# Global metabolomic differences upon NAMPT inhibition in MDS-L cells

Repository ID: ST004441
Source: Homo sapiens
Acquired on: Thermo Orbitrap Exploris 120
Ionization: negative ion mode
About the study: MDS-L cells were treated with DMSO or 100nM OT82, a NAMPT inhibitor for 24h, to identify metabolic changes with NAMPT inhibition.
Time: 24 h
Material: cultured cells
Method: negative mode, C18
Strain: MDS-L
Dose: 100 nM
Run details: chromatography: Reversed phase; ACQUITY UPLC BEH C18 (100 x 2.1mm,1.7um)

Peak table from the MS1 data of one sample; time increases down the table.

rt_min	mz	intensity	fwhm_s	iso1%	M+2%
0.04	96.970	1.4e5	2	-	-
0.04	121.030	1.1e5	2	-	-
0.07	126.905	8.6e4	3	-	-
0.07	121.030	1.1e5	1	-	-
0.07	162.893	9.4e4	17	-	-
0.07	109.041	6.0e4	4	-	-
0.09	114.934	8.7e4	14	-	-
0.09	124.040	8.6e4	4	-	-
0.09	126.905	8.3e4	2	-	-
0.11	96.970	1.3e5	8	-	-
0.11	124.040	7.8e4	1	10	-
0.11	116.035	6.5e4	5	-	-
0.12	94.981	1.2e5	12	-	-
0.12	121.030	1.1e5	10	-	-
0.12	127.040	3.4e4	11	-	-
0.12	97.041	8.0e4	3	-	-
0.13	126.905	8.1e4	4	-	-
0.14	124.040	7.8e4	1	-	-
0.14	143.035	3.1e4	5	-	-
0.16	109.041	5.9e4	6	-	-
0.17	124.040	7.8e4	1	-	-
0.19	96.970	1.2e5	1	-	-
0.19	109.041	4.6e4	1	-	-
0.20	96.970	1.3e5	2	-	-
0.22	86.025	1.2e5	6	-	-
0.22	109.041	5.6e4	1	-	-
0.23	124.040	8.8e4	4	-	-
0.23	113.024	8.1e4	6	8	-
0.24	116.973	8.8e4	18	-	-
0.25	86.025	9.9e4	1	-	-
0.25	109.041	5.4e4	2	-	-
0.25	121.030	1.0e5	1	-	-
0.25	96.970	1.3e5	6	-	-
0.25	143.035	3.2e4	4	-	-
0.27	74.025	2.1e5	25	-	-
0.27	124.040	8.5e4	5	-	-
0.27	126.905	8.7e4	12	-	-
0.30	87.009	9.1e4	15	-	-
0.30	109.041	5.7e4	5	-	-
0.30	121.030	1.1e5	1	-	-
0.30	93.021	1.0e5	13	-	-
0.30	97.041	7.8e4	2	-	-
0.30	94.030	2.8e4	5	-	-
0.33	103.004	9.1e4	6	-	-
0.33	121.030	1.2e5	4	-	-
0.33	114.934	8.0e4	8	-	-
0.34	124.040	9.0e4	2	-	-
0.34	97.041	6.9e4	2	-	-
0.34	109.041	5.0e4	1	-	-
0.35	113.024	6.7e4	3	-	-
0.37	124.040	8.7e4	4	10	-
0.38	126.905	7.8e4	3	-	-
0.39	97.041	7.9e4	3	-	-
0.39	116.035	7.0e4	26	-	-
0.40	109.041	6.4e4	2	-	-
0.40	127.040	3.7e4	9	-	-
0.42	162.893	8.0e4	13	-	-
0.42	120.032	9.6e4	9	-	-
0.42	166.994	7.4e4	5	-	-
0.43	103.004	9.7e4	6	-	-
0.43	118.016	3.3e4	2	-	-
0.43	96.970	1.2e5	7	-	-
0.43	86.025	1.2e5	21	-	-
0.44	166.994	7.0e4	8	-	-
0.44	114.934	7.6e4	8	-	-
0.45	126.905	8.4e4	2	-	-
0.45	124.040	8.3e4	3	-	-
0.45	109.041	5.8e4	3	-	-
0.46	116.972	8.8e4	6	-	-
0.46	174.956	3.3e4	8	-	-
0.47	121.030	1.2e5	6	-	-
0.47	84.991	8.5e4	9	-	-
0.47	126.905	7.7e4	2	-	-
0.47	93.021	1.0e5	5	-	-
0.49	115.051	1.2e5	7	-	-
0.50	89.024	1.2e5	8	-	-
0.50	118.016	2.9e4	4	-	-
0.50	84.991	8.2e4	4	-	-
0.51	116.973	8.7e4	2	-	-
0.52	121.030	1.2e5	2	-	-
0.52	113.036	8.5e4	7	-	-
0.52	115.051	1.2e5	4	8	-
0.52	89.024	1.1e5	1	-	-
0.52	94.030	3.1e4	6	-	-
0.53	113.024	8.9e4	8	-	-
0.53	127.040	3.5e4	8	-	-
0.53	527.971	6.9e4	2	-	-
0.54	78.959	1.6e5	2	-	-
0.54	117.929	1.5e5	2	-	-
0.54	316.890	3.7e4	2	-	-
0.54	628.056	1.3e5	2	18	-
0.54	587.030	5.7e4	2	-	-
0.54	633.127	5.6e4	2	26	-
0.54	325.065	5.2e4	2	-	-
0.55	124.040	9.3e4	6	-	-
0.55	306.066	7.7e4	2	-	-
0.55	129.056	7.1e4	12	-	-
0.55	504.943	4.6e4	2	-	-
0.55	342.044	4.2e4	2	-	-
0.55	216.854	1.9e5	1	-	-
0.55	273.966	1.9e5	1	-	-
0.55	403.008	1.5e5	1	-	-
0.55	85.004	9.2e4	3	-	-
0.55	419.988	8.9e4	1	-	-
0.55	165.019	8.1e4	2	-	-
0.56	296.820	4.0e5	1	-	-
0.56	164.957	2.6e5	1	-	-
0.56	500.985	6.2e4	1	-	-
0.56	418.030	1.6e5	2	-	-
0.56	401.051	1.6e5	1	-	-
0.56	434.864	1.3e5	2	-	-
0.56	336.887	1.2e5	1	-	-
0.56	268.974	8.7e4	3	-	-
0.56	212.890	7.0e4	1	-	-
0.56	278.899	6.7e4	1	-	-
0.56	216.919	6.3e4	1	-	-
0.56	274.904	5.7e4	1	-	-
0.56	212.911	5.1e4	1	-	-
0.56	159.528	4.8e4	2	-	-
0.56	222.933	4.3e4	1	-	-
0.56	240.051	3.1e4	1	-	-
0.56	178.884	3.1e5	4	-	-
0.56	178.973	2.6e5	2	-	-
0.56	254.959	2.3e5	2	-	-
0.56	532.841	1.9e5	2	-	-
0.56	198.893	1.8e5	2	-	-
0.56	180.900	1.7e5	2	-	-
0.56	330.879	1.1e5	2	-	-
0.56	325.520	7.1e4	1	-	-
0.56	236.948	6.5e4	1	-	-
0.56	213.908	6.3e4	1	-	-
0.56	251.962	5.6e4	2	-	-
0.56	238.981	5.4e4	1	-	-
0.56	146.963	4.0e4	2	-	-
0.56	567.053	4.0e4	2	-	-
0.57	294.872	1.2e5	1	-	-
0.57	414.846	2.6e5	4	-	-
0.57	630.818	1.8e5	4	-	-
0.57	418.039	1.5e5	2	-	-
0.57	579.027	9.3e4	2	-	-
0.57	263.475	8.6e4	2	-	-
0.58	135.895	3.0e5	3	-	-
0.58	103.004	1.6e5	2	-	-
0.58	338.989	3.7e5	4	-	-
0.58	98.956	3.7e5	4	-	-
0.58	88.988	3.5e5	4	-	-
0.58	579.954	2.1e5	3	-	-
0.58	114.020	1.9e5	4	-	-
0.58	296.895	1.8e5	2	-	-
0.58	272.018	1.4e5	2	-	-
0.58	186.965	1.3e5	3	-	-
0.59	184.986	2.7e5	3	-	-
0.59	269.436	1.4e5	3	-	-
0.59	87.009	1.3e5	4	-	-
0.59	512.823	3.4e5	4	-	-
0.59	147.959	2.6e5	15	-	-
0.59	709.122	1.8e5	2	-	-
0.59	610.800	1.3e5	3	-	-
0.59	189.041	8.4e4	2	-	-
0.60	319.044	1.5e5	2	-	-
0.60	98.967	2.1e5	3	-	-
0.61	742.333	2.8e5	4	-	-
0.61	403.998	1.4e5	4	-	-
0.61	288.947	1.4e5	3	-	-
0.61	334.880	2.9e5	4	-	-
0.61	259.022	2.6e5	4	-	-
0.61	280.450	1.9e5	7	-	-
0.61	889.297	1.8e5	2	-	-
0.61	425.081	1.7e5	4	-	-
0.61	447.818	3.9e5	4	-	-
0.61	791.321	3.6e5	2	-	-
0.61	197.022	3.0e5	4	-	-
0.61	629.896	2.8e5	2	-	-
0.61	288.778	2.8e5	3	-	-
0.61	820.755	2.7e5	2	-	-
0.61	289.033	2.6e5	3	-	-
0.61	115.004	2.3e5	4	-	-
0.61	545.795	2.0e5	4	-	-
0.61	236.903	1.6e5	3	-	-
0.61	580.938	1.6e5	3	-	-
0.61	357.000	1.6e5	3	-	-
0.61	102.056	1.5e5	3	-	-
0.62	769.920	3.7e5	2	-	-
0.62	128.035	3.5e5	2	-	-
0.62	254.913	3.2e5	3	-	-
0.62	142.975	3.1e5	4	-	-
0.62	880.785	2.9e5	2	-	-
0.62	280.949	2.7e5	2	-	-
0.62	446.820	2.7e5	3	-	-
0.62	80.963	2.3e5	4	-	-
0.62	168.991	2.2e5	4	-	-
0.62	727.874	2.1e5	2	-	-
0.62	93.021	1.7e5	9	-	-
0.62	490.881	1.4e5	3	-	-
0.62	603.965	3.2e5	2	-	-
0.62	333.059	2.2e5	3	-	-
0.62	445.053	2.0e5	3	-	-
0.62	201.071	1.7e5	2	-	-
0.62	111.009	1.5e5	4	-	-
0.63	252.893	2.6e5	1	-	-
0.63	218.035	3.8e5	2	-	-
0.63	132.030	3.5e5	2	-	-
0.63	316.910	3.0e5	2	-	-
0.64	146.867	2.2e5	1	-	-
0.64	165.837	3.8e5	2	-	-
0.65	641.546	4.0e5	1	-	-
0.65	640.579	3.7e5	1	-	-
0.65	414.736	3.7e5	1	-	-
0.65	368.757	3.4e5	1	-	-
0.66	82.972	3.0e5	3	-	-
0.66	238.863	3.0e5	2	-	-
0.67	260.928	3.3e5	2	-	-
0.67	246.913	2.7e5	2	-	-
0.67	504.902	3.8e5	3	-	-
0.67	238.932	3.6e5	2	-	-
0.67	618.861	3.4e5	2	-	-
0.67	410.919	3.3e5	2	-	-
0.67	564.878	2.6e5	3	-	-
0.67	794.893	2.5e5	4	-	-
0.67	322.932	2.4e5	2	-	-
0.67	87.009	1.9e5	2	-	-
0.68	544.897	2.5e5	1	-	-
0.68	412.967	2.4e5	2	-	-
0.68	330.964	2.4e5	3	-	-
0.68	630.804	2.2e5	3	-	-
0.68	186.939	3.9e5	4	-	-
0.68	476.891	3.9e5	3	-	-
0.68	724.909	3.0e5	3	-	-
0.68	562.881	2.9e5	3	-	-
0.68	492.904	2.6e5	3	-	-
0.68	548.865	2.6e5	4	-	-
0.68	482.875	2.3e5	4	-	-
0.69	734.937	3.9e5	4	-	-
0.69	410.901	3.8e5	3	-	-
0.69	466.863	3.6e5	2	-	-
0.69	566.944	3.4e5	2	-	-
0.69	275.054	3.3e5	2	-	-
0.69	586.905	3.0e5	2	-	-
0.69	582.939	2.6e5	6	-	-
0.69	482.856	2.4e5	3	-	-
0.69	782.867	2.3e5	4	-	-
0.69	574.907	1.9e5	2	-	-
0.69	544.959	1.9e5	5	-	-
0.69	588.923	1.5e5	5	-	-
0.69	506.901	3.9e5	4	-	-
0.69	285.083	3.6e5	1	-	-
0.69	342.895	3.5e5	4	-	-
0.69	424.934	3.5e5	4	-	-
0.69	164.072	3.4e5	1	-	-
0.69	582.957	3.1e5	2	-	-
0.69	736.934	2.9e5	4	-	-
0.69	558.895	2.7e5	3	-	-
0.69	654.848	2.7e5	4	-	-
0.69	816.940	2.6e5	2	-	-
0.69	410.882	2.4e5	4	-	-
0.69	644.884	2.4e5	5	-	-
0.69	335.954	2.3e5	4	-	-
0.69	538.975	2.3e5	3	-	-
0.69	119.973	2.1e5	5	-	-
0.69	720.922	2.0e5	3	-	-
0.69	438.893	2.0e5	4	-	-
0.69	103.960	1.9e5	2	-	-
0.69	424.878	1.8e5	4	-	-
0.69	750.950	1.8e5	5	-	-
0.69	648.947	1.8e5	2	-	-
0.70	736.852	3.9e5	2	-	-
0.70	284.916	3.9e5	3	-	-
0.70	642.905	3.9e5	5	-	-
0.70	424.897	3.8e5	4	-	-
0.70	328.880	3.5e5	2	-	-
0.70	734.854	3.4e5	3	-	-
0.70	299.099	3.4e5	1	-	-
0.70	600.921	3.3e5	2	-	-
0.70	666.866	3.3e5	5	-	-
0.70	640.915	3.2e5	2	-	-
0.70	366.919	3.0e5	5	-	-
0.70	662.879	2.7e5	5	-	-
0.70	678.957	2.6e5	4	-	-
0.70	668.908	2.5e5	3	-	-
0.70	438.911	2.5e5	5	-	-
0.70	492.886	2.4e5	4	-	-
0.70	574.888	2.1e5	5	-	-
0.70	654.913	2.7e5	2	-	-
0.70	277.995	2.6e5	4	-	-
0.70	606.008	2.4e5	3	-	-
0.70	646.862	2.3e5	4	-	-
0.70	520.897	2.1e5	5	-	-
0.70	374.969	2.1e5	2	-	-
0.70	670.906	2.0e5	5	-	-
0.70	668.863	2.0e5	4	-	-
0.70	602.918	1.8e5	3	-	-
0.70	340.895	1.7e5	4	-	-
0.70	74.025	1.7e5	2	-	-
0.70	728.864	1.6e5	2	-	-
0.70	722.834	1.4e5	2	-	-
0.70	808.825	1.4e5	2	-	-
0.70	448.940	1.4e5	5	-	-
0.70	748.953	3.9e5	5	-	-
0.70	518.917	3.6e5	4	-	-
0.70	380.935	3.6e5	6	-	-
0.70	610.950	3.4e5	5	-	-
0.70	129.006	3.3e5	4	-	-
0.70	462.956	2.8e5	5	-	-
0.70	588.904	2.8e5	3	-	-
0.70	296.953	2.5e5	6	-	-
0.70	712.806	2.5e5	3	-	-
0.70	760.895	2.5e5	5	-	-
0.70	806.829	2.3e5	2	-	-
0.70	580.876	1.8e5	2	-	-
0.70	724.827	1.6e5	3	-	-
0.70	898.861	1.5e5	2	-	-
0.71	609.995	3.3e5	6	-	-
0.71	375.015	3.2e5	11	-	-
0.71	210.008	3.2e5	4	-	-
0.71	668.929	3.2e5	6	-	-
0.71	506.919	2.1e5	5	-	-
0.71	320.914	2.0e5	4	-	-
0.71	530.943	1.5e5	3	-	-
0.71	744.882	1.5e5	3	-	-
0.71	922.905	1.4e5	2	-	-
0.71	505.943	1.4e5	3	-	-
0.71	830.873	2.4e5	4	-	-
0.71	132.946	1.9e5	2	-	-
0.71	620.978	1.9e5	2	-	-
0.71	356.890	1.7e5	4	-	-
0.71	589.878	1.4e5	2	-	-
0.72	686.924	2.2e5	6	-	-
0.72	692.870	1.8e5	2	-	-
0.72	684.902	1.7e5	4	-	-
0.73	339.941	2.7e5	2	-	-
0.73	692.908	2.0e5	5	-	-
0.73	772.914	3.6e5	5	-	-
0.73	692.992	2.5e5	6	-	-
0.73	570.848	1.9e5	4	-	-
0.73	818.854	1.7e5	2	-	-
0.73	118.952	1.6e5	3	-	-
0.73	578.855	1.3e5	2	-	-
0.74	238.968	2.5e5	5	-	-
0.74	586.860	2.3e5	3	-	-
0.74	750.866	1.9e5	4	-	-
0.74	566.923	1.4e5	4	-	-
0.74	374.943	1.1e5	3	-	-
0.74	585.950	1.1e5	2	-	-
0.74	306.955	3.8e5	5	-	-
0.74	512.889	3.0e5	5	-	-
0.74	678.892	3.0e5	4	-	-
0.74	602.899	2.3e5	4	-	-
0.74	447.985	2.3e5	6	-	-
0.74	296.927	2.3e5	4	-	-
0.74	692.952	1.7e5	6	-	-
0.74	716.914	1.5e5	2	-	-
0.74	659.859	1.3e5	2	-	-
0.74	613.922	1.3e5	3	-	-
0.74	684.921	1.0e5	3	-	-
0.75	526.905	2.9e5	5	-	-
0.75	378.930	2.6e5	5	-	-
0.75	610.905	1.8e5	4	-	-
0.75	898.860	1.8e5	2	-	-
0.75	120.032	1.6e5	16	-	-
0.75	528.901	1.5e5	2	-	-
0.75	103.960	1.4e5	2	-	-
0.75	826.885	1.0e5	1	-	-
0.75	608.908	4.0e5	5	-	-
0.75	840.901	2.7e5	5	-	-
0.75	522.918	1.7e5	4	-	-
0.75	156.965	1.6e5	2	-	-
0.75	591.950	1.4e5	2	-	-
0.75	514.886	1.3e5	2	-	-
0.75	664.875	1.3e5	2	-	-
0.75	484.978	3.7e5	4	-	-
0.75	454.930	3.1e5	6	-	-
0.75	854.916	2.9e5	5	-	-
0.75	470.962	2.8e5	5	-	-
0.75	748.870	2.6e5	5	-	-
0.75	677.895	2.2e5	2	-	-
0.75	372.927	2.1e5	4	-	-
0.75	484.920	1.8e5	5	-	-
0.75	688.919	1.7e5	3	-	-
0.75	74.025	1.6e5	16	-	-
0.76	74.962	3.3e5	6	-	-
0.76	692.973	2.9e5	6	-	-
0.76	604.921	2.5e5	5	-	-
0.76	596.888	2.5e5	5	-	-
0.76	404.971	2.3e5	4	-	-
0.76	380.927	1.7e5	2	-	-
0.76	626.944	1.6e5	4	-	-
0.76	702.934	1.5e5	4	-	-
0.76	486.974	1.5e5	2	-	-
0.76	579.928	1.2e5	2	-	-
0.76	782.943	3.9e5	6	-	-
0.76	702.898	1.4e5	3	-	-
0.76	552.946	1.3e5	3	-	-
0.76	717.043	1.2e5	2	-	-
0.76	784.940	1.0e5	2	-	-
0.77	386.943	3.0e5	5	-	-
0.77	322.968	2.7e5	5	-	-
0.77	864.945	2.5e5	3	-	-
0.77	620.932	2.0e5	3	-	-
0.77	655.923	1.6e5	2	-	-
0.77	308.953	1.4e5	2	-	-
